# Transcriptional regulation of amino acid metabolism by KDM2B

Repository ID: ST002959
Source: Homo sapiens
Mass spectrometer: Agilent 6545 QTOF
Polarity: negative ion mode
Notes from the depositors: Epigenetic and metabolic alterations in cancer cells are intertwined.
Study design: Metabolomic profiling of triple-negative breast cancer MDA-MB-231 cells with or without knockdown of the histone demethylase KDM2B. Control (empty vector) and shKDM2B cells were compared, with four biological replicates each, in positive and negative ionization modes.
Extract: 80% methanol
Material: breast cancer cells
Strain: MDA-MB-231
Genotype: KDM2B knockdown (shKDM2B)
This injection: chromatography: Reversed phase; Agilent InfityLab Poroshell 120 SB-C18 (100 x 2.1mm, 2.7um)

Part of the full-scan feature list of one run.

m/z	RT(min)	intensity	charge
294.0297	3.85	1.8e5	1
203.0337	3.85	9.1e4	-
98.9476	3.85	7.4e4	-
234.0255	3.85	6.8e4	-
235.0220	3.85	5.6e4	-
135.0093	3.85	5.4e4	-
209.0277	3.85	5.4e4	-
316.1513	3.85	4.5e4	-
299.9729	3.85	4.4e4	-
437.0836	3.85	4.1e4	1
231.0868	3.85	3.9e4	-
284.0012	3.85	3.7e4	-
149.0059	3.85	3.5e4	-
302.1354	3.85	7.4e4	1
291.1023	3.85	5.0e4	-
259.0485	3.85	4.9e4	-
241.0104	3.85	4.4e4	1
244.1298	3.86	6.4e4	-
328.1161	3.87	3.7e4	-
489.1294	3.91	1.6e5	1
235.0719	3.92	3.4e5	1
201.1234	3.92	3.9e4	-
147.0096	3.93	1.4e5	-
201.8014	3.98	1.1e5	-
247.1118	3.99	8.6e4	-
207.8360	3.99	8.4e4	-
99.0073	3.99	6.2e4	-
188.9853	3.99	5.7e4	-
223.8483	4.01	9.9e4	-
205.8390	4.01	7.6e4	-
267.8559	4.01	3.5e4	1
225.8454	4.02	3.6e4	-
193.8145	4.05	5.4e4	-
265.8587	4.05	3.5e4	-
241.0823	4.06	1.6e5	1
277.0596	4.06	1.4e5	-
207.9305	4.06	7.1e4	-
279.0564	4.06	4.4e4	-
253.0961	4.06	4.0e4	-
330.1669	4.09	4.1e4	-
470.2258	4.09	3.7e4	1
280.1071	4.11	5.2e4	-
231.1348	4.11	5.0e4	-
293.1148	4.12	2.0e5	1
374.1573	4.12	8.7e4	1
99.0073	4.12	5.3e4	-
306.0762	4.13	4.7e4	-
143.0700	4.14	2.1e5	-
216.9806	4.14	1.9e5	-
541.1609	4.14	7.7e4	1
187.0601	4.14	6.5e4	-
279.1347	4.15	2.0e5	1
362.1010	4.15	1.1e5	1
259.1301	4.16	1.2e5	-
236.0926	4.16	7.4e4	-
276.1454	4.17	1.6e5	1
188.0920	4.17	5.1e4	-
230.0125	4.18	1.4e5	-
198.9358	4.19	1.5e5	-
161.0252	4.20	1.2e5	-
437.1681	4.21	9.3e4	1
258.1458	4.21	2.6e5	-
309.1093	4.21	8.1e4	1
180.0324	4.22	1.4e5	-
294.0847	4.23	4.0e4	-
346.1617	4.24	4.6e4	1
245.1141	4.25	2.3e5	1
225.0876	4.25	1.2e5	1
447.2103	4.26	4.0e4	1
221.8510	4.29	1.0e5	-
158.0811	4.30	6.7e4	-
231.0868	4.30	3.7e4	-
249.0627	4.31	1.2e5	1
269.1120	4.31	4.8e4	-
237.1008	4.32	1.2e5	-
239.0975	4.32	4.0e4	-
99.0073	4.33	5.5e4	-
481.1080	4.37	7.6e4	1
158.0134	4.37	5.0e4	-
187.1080	4.38	2.8e5	-
221.0928	4.38	8.7e4	-
259.0484	4.38	4.4e4	-
352.0646	4.39	7.5e4	1
207.8360	4.39	6.6e4	-
139.9962	4.39	3.8e4	-
236.0593	4.40	1.6e5	-
258.1458	4.40	1.5e5	-
252.0539	4.41	5.8e4	-
316.1513	4.41	4.1e4	-
225.8454	4.41	3.6e4	-
231.9311	4.42	4.8e4	-
432.1081	4.43	1.2e5	1
177.8437	4.43	5.6e4	-
318.1091	4.43	4.8e4	1
604.9052	4.43	3.7e4	-
267.1114	4.43	3.5e4	-
146.9373	4.44	1.1e5	-
235.0219	4.44	3.9e4	-
229.8817	4.47	6.2e4	-
179.8407	4.47	5.4e4	-
289.0581	4.51	1.2e5	-
193.0156	4.51	7.9e4	-
231.0869	4.51	5.8e4	-
478.2407	4.53	1.5e5	1
306.9916	4.53	4.3e4	-
376.9501	4.53	3.4e4	-
332.0968	4.53	3.6e5	1
146.0811	4.53	3.6e5	-
302.1055	4.53	2.1e5	1
459.1955	4.53	2.1e5	1
445.1992	4.53	1.9e5	1
342.9679	4.53	1.9e5	-
382.9382	4.53	1.5e5	-
88.0388	4.53	1.4e5	-
243.1027	4.53	1.0e5	-
320.1153	4.53	5.7e4	-
471.1963	4.53	5.4e4	-
308.0989	4.53	5.1e4	-
317.0197	4.53	5.0e4	-
272.0229	4.53	4.3e4	-
444.2032	4.53	3.9e4	-
276.0617	4.54	2.8e5	1
264.1089	4.54	1.3e5	-
348.0614	4.54	1.1e5	-
344.9655	4.54	1.1e5	-
404.9405	4.54	9.8e4	1
344.1466	4.54	8.8e4	1
288.1069	4.54	8.2e4	-
280.0760	4.54	7.1e4	-
331.1173	4.54	5.7e4	-
294.1196	4.54	5.6e4	-
301.1084	4.54	5.5e4	-
206.0448	4.54	5.5e4	-
226.0885	4.54	4.4e4	-
176.0242	4.55	1.7e5	-
161.0445	4.55	1.1e5	-
318.0287	4.55	8.5e4	-
464.2251	4.56	9.5e4	1
99.0073	4.57	5.7e4	-
279.0983	4.57	3.5e4	-
117.0179	4.57	1.5e5	-
227.1032	4.57	1.0e5	-
168.0654	4.59	5.2e4	-
279.0841	4.63	3.5e4	-
205.8390	4.65	6.3e4	-
380.1829	4.65	5.7e4	1
229.8817	4.65	6.4e4	-
177.8437	4.65	5.5e4	-
235.9260	4.66	1.4e5	-
207.9305	4.66	6.6e4	-
491.1827	4.67	7.6e4	1
231.0442	4.68	9.2e4	1
357.0889	4.69	6.0e4	1
229.1554	4.69	5.1e4	-
164.0239	4.69	4.3e4	-
225.8454	4.71	3.5e4	-
233.0963	4.72	1.6e5	-
92.9265	4.72	7.0e4	-
481.1080	4.73	1.3e5	1
223.8483	4.73	1.0e5	-
161.0252	4.73	9.8e4	-
467.1102	4.75	4.4e4	1
180.8987	4.76	6.4e4	-
259.0483	4.76	5.1e4	-
196.0344	4.77	4.2e4	-
146.9374	4.77	1.2e5	-
176.0372	4.79	2.2e5	-
221.8510	4.79	1.1e5	-
305.0490	4.79	5.2e4	-
179.8407	4.79	5.1e4	-
192.0329	4.79	5.0e4	-
231.8790	4.79	4.4e4	-
194.0348	4.83	2.2e5	-
165.0205	4.83	1.6e5	-
204.0871	4.84	3.4e5	-
160.8407	4.87	1.2e5	1
305.0811	4.87	1.5e5	-
258.1458	4.87	7.3e4	-
241.0103	4.87	5.9e4	-
168.8351	4.88	3.6e4	-
278.1146	4.89	3.2e5	1
236.0925	4.89	9.6e4	-
248.0245	4.90	3.8e4	-
204.0166	4.91	1.3e5	-
189.0758	4.91	4.7e4	-
232.0644	4.92	1.1e5	-
154.0863	4.92	5.3e4	-
502.2520	4.93	7.6e4	1
382.1010	4.93	7.5e4	1
170.8321	4.93	5.3e4	-
163.0408	4.94	1.2e5	-
249.0203	4.96	4.0e4	-
211.0604	4.96	3.5e4	-
209.0033	4.97	5.9e4	-
143.0701	4.98	1.7e5	-
434.2142	4.99	4.1e4	1
187.0602	5.00	1.6e5	-
360.1417	5.00	3.6e4	-
333.0403	5.01	1.1e5	-
190.0179	5.01	1.0e5	-
